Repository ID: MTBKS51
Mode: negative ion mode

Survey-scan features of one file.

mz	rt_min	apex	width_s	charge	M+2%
119.000	19.35	4.6e0	5	-	-
143.888	19.35	3.0e0	5	-	-
469.775	19.36	8.0e0	5	-	-
116.925	19.38	1.6e1	7	-	-
100.933	19.38	4.0e0	4	-	-
251.847	19.38	3.0e0	5	-	-
146.894	19.39	1.0e1	7	-	-
164.895	19.39	8.3e0	4	-	-
134.980	19.39	8.1e0	5	-	-
101.937	19.41	7.1e0	5	-	-
190.928	19.41	1.5e1	4	-	-
206.913	19.42	3.0e0	4	-	-
218.879	19.43	6.1e0	4	-	-
207.828	19.43	3.0e0	4	-	-
163.888	19.46	3.0e0	4	-	-
290.803	19.46	3.0e0	4	-	-
